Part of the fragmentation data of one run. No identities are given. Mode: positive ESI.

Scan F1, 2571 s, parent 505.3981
         m/z          int
-------------------------
     221.109           89
     265.173           21
     280.261           28
     281.111           45
     281.747           22
     284.263           24
     315.260           37
     322.284           21
     356.112           22
     379.410           44
     391.324           40
     407.271           57
     417.175           25
     420.054           20
     423.517           24
     433.231           39
     436.382           34
     445.269           33
     447.263           87
     449.374           39
     460.277          146
     461.336           37
     462.239           30
     463.437           26
     487.321         1000
     488.268          147

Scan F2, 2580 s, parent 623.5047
         m/z          int
-------------------------
     131.159           69
     141.117           62
     143.060           85
     145.080           74
     157.050          110
     159.135          109
     169.082          126
     171.033          119
     173.147           91
     183.096          110
     185.068           96
     197.111           67
     199.120          103
     201.170           93
     209.165           75
     211.098          103
     213.220          103
     223.064           62
     225.178          107
     239.186          213
     253.141          106
     293.220          162
     311.216          117
     313.245         1000
     339.306           73
     367.276          333
     416.223           73
     417.288          102

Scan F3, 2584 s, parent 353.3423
         m/z          int
-------------------------
     124.905           24
     137.042           39
     143.134           60
     155.082           29
     164.921           32
     177.128           42
     179.111           22
     182.115           21
     224.146           32
     265.281           33
     267.952           62
     269.108           32
     281.336           40
     283.232          149
     285.258         1000
     293.208           52
     294.026           36
     295.134           61
     309.364           37
     311.073           50
     317.296           84
     318.277           41
     321.264           32
     335.321          300
     336.333           69

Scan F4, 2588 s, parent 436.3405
         m/z          int
-------------------------
     322.980          112
     323.895           22
     324.971          130
     391.267         1000
     418.410           39
     419.316           28

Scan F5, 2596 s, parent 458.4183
         m/z          int
-------------------------
     156.060           39
     174.051          579
     325.260          870
     326.212           44
     440.397          105
     441.355           20
     458.424         1000

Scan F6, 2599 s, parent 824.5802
         m/z          int
-------------------------
     184.098         1000
     185.124           22
     227.223           50
     255.198           60
     399.195           27
     540.377           35
     641.550           45
     683.632           55
     726.665           20
     765.561          126
     781.533           21
     788.635           21
     806.639          670

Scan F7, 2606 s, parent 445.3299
         m/z          int
-------------------------
      83.042           95
     139.032          264
     165.096          112
     178.974          202
     206.112          140
     221.225          107
     238.250          307
     286.810          103
     289.263          420
     307.284          141
     319.192          108
     327.192          160
     341.024          124
     342.241          261
     343.016          121
     359.848          215
     360.868          117
     362.346          106
     363.209          206
     369.299          108
     371.289           95
     372.856          169
     389.250          243
     405.365          320
     427.393         1000
     428.453          850
     429.181          949
     430.201          184

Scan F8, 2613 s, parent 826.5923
         m/z          int
-------------------------
     184.034          203
     185.065           50
     255.252           34
     435.352           21
     641.658          120
     679.888           25
     685.695           36
     728.668          144
     739.724           75
     741.558           37
     767.495          224
     783.561           51
     808.670         1000
     809.791           38

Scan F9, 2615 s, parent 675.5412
         m/z          int
-------------------------
     184.010         1000
     615.553           21
     657.581          112
     675.550          134

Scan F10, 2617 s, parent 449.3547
         m/z          int
-------------------------
      86.121          104
      99.136           78
     100.138           47
     141.095          706
     142.102          638
     143.136          179
     150.083           37
     166.992           73
     167.974           47
     192.182           55
     289.173          311
     290.087          768
     291.185          559
     298.341          102
     307.227          200
     308.183         1000
     309.155          872
     335.318           43
     350.299           41
     357.346           40
     359.405          104
     361.302           53
     365.353           38
     389.412          157
     403.408           82
     404.279          164
     431.358          397
     432.155          106

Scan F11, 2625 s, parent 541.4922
         m/z          int
-------------------------
     137.114           52
     140.052           45
     201.107          188
     207.146           48
     265.148           48
     309.079           42
     323.192           69
     328.377           40
     345.318           45
     367.381           53
     383.047           39
     402.191           83
     412.353          119
     425.373           53
     433.305           39
     437.297          172
     438.288          156
     460.792          103
     478.502           49
     483.379           59
     484.155           54
     496.558          633
     497.895           61
     506.403           45
     509.445           75
     523.636          382
     524.471         1000
     534.731          109

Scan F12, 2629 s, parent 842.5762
         m/z          int
-------------------------
     184.062          124
     404.286           28
     484.316           48
     485.238           48
     486.372           25
     502.127           25
     510.145           30
     516.481           34
     524.452          301
     555.460           37
     622.577          246
     623.854           71
     625.657           28
     657.720           68
     662.505          214
     701.706           32
     754.594           34
     755.608           26
     757.613           40
     764.549           29
     774.568           27
     781.547           26
     783.492          108
     799.036           29
     806.756           52
     824.705         1000
     825.447           35
     828.569           74

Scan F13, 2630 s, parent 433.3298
         m/z          int
-------------------------
      98.984         1000
     149.023          232
     170.096           41
     208.069          125
     208.952          206
     210.950          286
     212.947           32
     292.299           30
     320.919           49
     322.915           31
     350.241          246
     416.288          248

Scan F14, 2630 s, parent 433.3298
         m/z          int
-------------------------
     127.125           53
     141.168           79
     148.911          102
     170.072           37
     208.103           89
     208.868           58
     210.952          102
     275.100          211
     289.124          198
     292.306           20
     293.223           36
     318.964          127
     320.884         1000
     322.164           36
     322.913          768
     349.371           21
     350.233          246
     415.378           23
     416.303          454

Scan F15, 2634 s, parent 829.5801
         m/z          int
-------------------------
     132.854           30
     184.073          176
     219.174         1000
     324.935           29
     335.006           27
     357.729           29
     370.764           31
     537.454           30
     551.586           24
     586.928           31
     688.497          165
     742.184           29
     826.254           31

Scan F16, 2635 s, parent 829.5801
         m/z          int
-------------------------
     203.190           80
     219.126         1000
     644.656           22
     687.764           49
     688.673          144
     728.318           32
     742.511           28
     783.877           25
     784.625           36
     786.621           84
     810.596           21
     811.680          108

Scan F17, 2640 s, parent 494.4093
         m/z          int
-------------------------
     105.110          400
     149.022         1000
     150.027          769
     188.989          324
     194.099          368
     210.064          398
     254.265          358
     262.916          425
     265.835          349
     420.446          367

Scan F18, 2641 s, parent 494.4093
         m/z          int
-------------------------
     244.963         1000
     369.433          509
     395.362          151
     438.317          509
     439.528          575
     448.449          746

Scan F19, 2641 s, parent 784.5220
         m/z          int
-------------------------
     124.999           44
     163.071           25
     166.013           21
     184.073         1000
     203.141           65
     204.148           23
     208.000           25
     219.174          319
     220.177          155
     260.164           66
     261.169           40
     332.162           31
     335.682           24
     346.176           29
     348.030           29
     381.443           22
     401.813           25
     429.211           23
     466.764           27
     497.852           23
     617.089           25
     686.424           62
     725.176           24
     727.523           24

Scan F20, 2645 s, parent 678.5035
         m/z          int
-------------------------
     183.979         1000
     184.926           63
     258.096           78
     325.898           69
     333.340          200
     340.346           69
     394.241           46
     422.426           56
     423.125          160
     433.041           50
     456.228           82
     533.489          121
     580.467           95
     619.483           59
     622.157           22
     662.739           86

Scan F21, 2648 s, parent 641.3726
         m/z          int
-------------------------
     147.124          137
     189.138          150
     191.921          177
     195.059          916
     250.211          126
     279.076           95
     340.031          106
     341.307          669
     367.187          161
     395.408          497
     425.376          159
     503.320          148
     509.444           95
     517.500         1000
     525.431          155
     540.363          127
     553.372          116
     567.255          133
     577.576          272
     578.653          840
     581.409          309
     583.558          189
     587.713          187
     596.459          282
     605.590           97
     607.441          102
     623.630          371
     624.380          280

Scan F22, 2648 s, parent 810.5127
         m/z          int
-------------------------
      93.070           21
      95.086           27
     109.101           25
     119.085           28
     125.000           56
     131.084           31
     152.006          150
     153.010           32
     154.011           43
     184.073         1000
     185.077           83
     186.078           25
     207.997           60
     219.173           46
     220.177           81
     221.178           35
     241.157           47
     242.159           69
     243.162           64
     314.275           32
     370.172           35
     371.175          122
     372.178          126
     373.181           83
     491.792           20
     591.346           34
     810.516          255

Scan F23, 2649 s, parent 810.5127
         m/z          int
-------------------------
     184.058          104
     186.087           40
     370.213           23
     371.244           54
     372.204          151
     373.046           53
     589.360           62
     590.355          124
     591.462          213
     592.376          148
     623.634           98
     624.572          151
     625.537          883
     627.774           22
     648.604           21
     669.645           61
     673.478           23
     687.586           20
     712.679          212
     723.601           41
     728.825           21
     747.739           26
     751.626           64
     767.639           32
     783.558           18
     792.697           45
     793.592           42
     810.508         1000

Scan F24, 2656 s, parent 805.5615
         m/z          int
-------------------------
     241.125           93
     370.163          481
     588.404         1000
     787.579           55

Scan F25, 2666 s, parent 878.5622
         m/z          int
-------------------------
     341.229           35
     463.038           52
     467.309           38
     493.318           35
     550.341           38
     588.666           41
     600.091           52
     600.759           68
     601.829           88
     623.664           55
     640.633           42
     651.879           60
     672.504           39
     679.510           98
     693.634          424
     737.522          106
     780.611          192
     791.542         1000
     792.382           69
     815.081           49
     818.689           37
     819.984           34
     828.697           45
     851.603           48
     860.638          404
     861.676          404
     869.194           47
     869.806           47

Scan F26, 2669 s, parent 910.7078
         m/z          int
-------------------------
     254.269           74
     271.101           43
     293.179           44
     310.226           41
     340.329           44
     368.371          134
     388.994           52
     429.931           59
     492.437           65
     600.308          155
     623.164           44
     649.328           38
     650.496         1000
     652.921           64
     654.490           75
     668.375          127
     692.413           63
     703.938           39
     725.567          426
     767.695           99
     769.816           84
     806.589           66
     812.686           74
     813.490           48
     823.446          139
     892.536          215
     893.597           53
     904.464           39

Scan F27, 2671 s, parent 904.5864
         m/z          int
-------------------------
     269.157           21
     286.931         1000
     287.991          153
     486.327           23
     599.540          924
     639.734           29
     640.633           64
     647.274           33
     648.362           41
     719.567           52
     742.557           22
     817.593           37
     859.637           28
     886.611           47

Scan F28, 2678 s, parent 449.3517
         m/z          int
-------------------------
      85.099          270
      99.133          121
     100.125           98
     125.150           80
     141.105         1000
     142.153          792
     148.931           52
     150.032           32
     155.017           35
     171.116           51
     193.195           51
     199.127           41
     275.225           39
     289.082          431
     290.133          922
     291.125          999
     307.357           77
     308.315          441
     309.205          665
     313.301          179
     347.374           43
     365.219           32
     367.341           61
     368.161           42
     404.424          114
     431.500          181
     432.320           40
     433.085           60

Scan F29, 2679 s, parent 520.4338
         m/z          int
-------------------------
     282.272           91
     378.361          238
     502.430         1000

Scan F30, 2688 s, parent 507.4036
         m/z          int
-------------------------
     197.163          160
     205.164          379
     224.198          110
     233.238           94
     235.031          203
     325.330          150
     376.333          147
     389.345           74
     435.250          214
     447.074          107
     449.411          467
     462.698          352
     479.436          198
     484.264          436
     489.443         1000

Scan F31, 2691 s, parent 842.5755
         m/z          int
-------------------------
     184.133          169
     288.284           80
     313.329          152
     361.349           52
     450.456           59
     524.470          333
     558.132           51
     586.296           53
     600.606          113
     622.555          889
     624.672          192
     625.579          670
     657.694          440
     662.491          139
     673.635           64
     699.651           70
     701.695           97
     733.804           68
     744.649          301
     746.087           50
     770.150           55
     779.880          155
     782.590           56
     797.703           50
     798.492           58
     824.641         1000
     825.625           51
     833.559           57

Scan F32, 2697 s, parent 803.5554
         m/z          int
-------------------------
     184.093         1000
     382.402           88
     383.449           76
     535.438           74
     584.283           72
     592.294          192
     618.523          447
     644.268           97
     649.775          365
     662.592          813
     674.280          293
     679.538          270
     680.693          397
     705.720          138
     760.028          158
     760.651          267
     767.708          567
     771.857          288
     777.455           87
     785.513          795
     786.754          155

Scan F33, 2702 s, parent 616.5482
         m/z          int
-------------------------
     106.999          236
     126.024          250
     138.020          211
     147.077          247
     147.105          274
     169.997          230
     197.862          282
     215.062          260
     264.267          938
     391.357          281
     402.843          240
     427.378          561
     469.508          258
     477.878          308
     481.423         1000
     533.485          253

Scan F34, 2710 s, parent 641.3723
         m/z          int
-------------------------
     143.149           70
     172.975           55
     181.005           66
     213.129           72
     249.228           72
     283.305          240
     289.273           72
     299.119           49
     301.304          259
     341.334         1000
     354.037          123
     357.296          104
     385.411          127
     389.296           44
     395.369          900
     439.347          203
     443.293           60
     469.762           63
     504.514           95
     531.510          107
     533.416           63
     543.224           69
     567.685          116
     575.686          256
     583.246           81
     585.486           41
     615.462           78
     623.436          114

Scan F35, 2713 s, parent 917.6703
         m/z          int
-------------------------
      91.054           23
      96.089           24
     120.966          160
     122.830           23
     128.946           23
     131.083           23
     132.028           20
     168.026          384
     169.029           32
     198.109           29
     266.003         1000
     267.006          120
     375.125           21
     423.818           21
     467.473           21
     644.722           22
     652.536          122
     674.520          117
     750.417           23
     763.572           23

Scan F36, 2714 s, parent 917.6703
         m/z          int
-------------------------
     265.980          878
     266.892          121
     425.505           38
     469.327           57
     470.320          151
     471.317           46
     606.289           31
     612.475           33
     635.388           56
     651.860          132
     652.547         1000
     673.552          180
     674.556          855
     675.536           62
     732.504           61
     770.276           30
     771.621          134
     772.537          688
     797.815           31
     819.653          245
     830.365          157
     831.245          103
     857.245           43
     858.830           39
     873.427           32
     899.565          128
     900.504           35
     908.199           33

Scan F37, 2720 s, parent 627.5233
         m/z          int
-------------------------
     171.123           27
     203.116           31
     204.245           35
     269.318           68
     270.250           78
     271.256           52
     339.288          541
     340.302         1000
     341.301          740
     343.393           34
     344.348           30
     395.461           33
     609.619           26

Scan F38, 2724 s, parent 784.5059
         m/z          int
-------------------------
      91.055           32
      95.059           35
     101.866           37
     109.100           34
     120.965           35
     122.909           34
     140.967           38
     151.113           44
     184.073         1000
     186.077           54
     261.843           32
     313.272          184
     341.306           86
     342.306           45
     381.050           29
     381.079           28
     447.342           44
     547.151           34
     599.498          106
     643.526          127
     669.370           34
     686.426           40

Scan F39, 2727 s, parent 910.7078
         m/z          int
-------------------------
     282.925          261
     283.975           45
     285.042          103
     367.268           27
     397.329           31
     415.336           31
     552.356           25
     556.292           46
     624.361           42
     626.507           52
     627.365           73
     628.574          121
     648.533          781
     649.591          597
     650.634          923
     651.533           33
     666.569           28
     668.967           44
     702.503           29
     724.045           44
     725.566         1000
     746.354           27
     812.582           72
     823.488           47
     851.370           48
     853.445           40
     892.686           94
     893.711           51

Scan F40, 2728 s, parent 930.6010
         m/z          int
-------------------------
     286.951          715
     288.004          115
     625.555         1000
     626.550           34
     647.318           39
     648.270           39
     665.585           32
     666.666           52
     745.696           21
     843.639           66
     885.545           38

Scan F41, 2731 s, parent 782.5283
         m/z          int
-------------------------
     184.203           45
     200.972           26
     326.299           35
     442.267           66
     559.464          126
     560.183           21
     641.615         1000
     682.686           58
     684.637           39
     723.343           28
     752.466           45
     755.268           35
     764.604          260

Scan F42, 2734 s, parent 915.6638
         m/z          int
-------------------------
     266.009          449
     462.081          140
     469.423          198
     612.604           43
     641.753          133
     646.806          259
     651.516         1000
     673.808          772
     698.579          394
     722.281          323
     759.599          157
     771.666          274
     772.552          151
     800.644           62
     815.786           99
     818.607          392
     830.508          420
     855.546           87
     879.611          142
     897.584          444
     898.414          173

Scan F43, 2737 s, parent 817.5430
         m/z          int
-------------------------
     203.079           45
     219.143          564
     220.205           23
     478.409           23
     520.278           33
     526.352          126
     576.343          214
     600.584           56
     630.852           22
     632.458          150
     633.406           44
     636.512           31
     676.648           61
     688.323          335
     719.886           28
     744.404         1000
     784.438           29
     799.710           65

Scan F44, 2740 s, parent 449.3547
         m/z          int
-------------------------
     142.064          455
     148.981           37
     149.944           35
     223.215           43
     224.993           58
     251.192           77
     267.184           51
     288.049           41
     289.188          444
     290.246         1000
     291.228          843
     307.328          143
     308.165           90
     309.377           23
     349.392          114
     350.360           47
     377.667           30
     389.176           67
     407.359           77
     421.732           69
     431.424          187
     432.131           39

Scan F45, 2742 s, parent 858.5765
         m/z          int
-------------------------
      91.054           59
     102.007           44
     102.945           40
     120.966          221
     132.965           34
     167.938           62
     184.073          606
     203.857           44
     207.997         1000
     277.811           41
     444.974           48
     580.224           49
     651.527          124
     673.512          276
     775.300           57

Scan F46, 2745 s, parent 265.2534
         m/z          int
-------------------------
      81.077           35
      83.120           46
      95.126           55
     109.102           26
     111.127           87
     121.116           80
     135.056           48
     137.012           51
     151.200          126
     155.111          111
     156.988           22
     171.174           38
     177.124           98
     191.179           71
     205.046           23
     247.184         1000

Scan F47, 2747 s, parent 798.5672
         m/z          int
-------------------------
     184.083          487
     346.014           77
     414.154          102
     415.367           31
     454.432           27
     470.276           40
     478.374          397
     479.337           29
     580.216           69
     594.460          141
     617.398           32
     657.559           94
     658.383           33
     700.576           37
     739.551          141
     740.603           38
     780.628         1000
     798.556          146

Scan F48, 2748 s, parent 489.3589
         m/z          int
-------------------------
     206.067           44
     208.007           79
     350.333          361
     351.382           35
     388.321           76
     406.281          241
     407.307           21
     436.485           23
     471.360          626
     472.331         1000
     473.311          122

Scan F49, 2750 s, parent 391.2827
         m/z          int
-------------------------
     127.158           64
     135.042          134
     148.994          202
     166.853          151
     177.045           57
     213.879           73
     261.114           73
     263.272           96
     279.222          515
     303.180           69
     304.159          152
     334.370          190
     345.264           65
     372.167           70
     373.454         1000

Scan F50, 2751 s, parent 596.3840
         m/z          int
-------------------------
     327.078           45
     383.140          327
     439.203         1000
     495.265          166

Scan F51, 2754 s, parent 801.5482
         m/z          int
-------------------------
     183.930          735
     330.364          591
     375.110          445
     396.201          194
     458.650          218
     481.063          277
     490.325          528
     583.558          257
     645.651          169
     688.389          187
     703.638          144
     713.415           94
     731.570          164
     741.435          166
     742.554          159
     769.722          205
     783.635         1000

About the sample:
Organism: Mus musculus
Mass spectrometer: LTQ Orbitrap Velos
Treatment: wild-type West Nile virus
Extract: MPLEx chloroform/methanol, lipid phase
Time: 1 days
Material: brain cortex
Strain: C57BL/6J
Method: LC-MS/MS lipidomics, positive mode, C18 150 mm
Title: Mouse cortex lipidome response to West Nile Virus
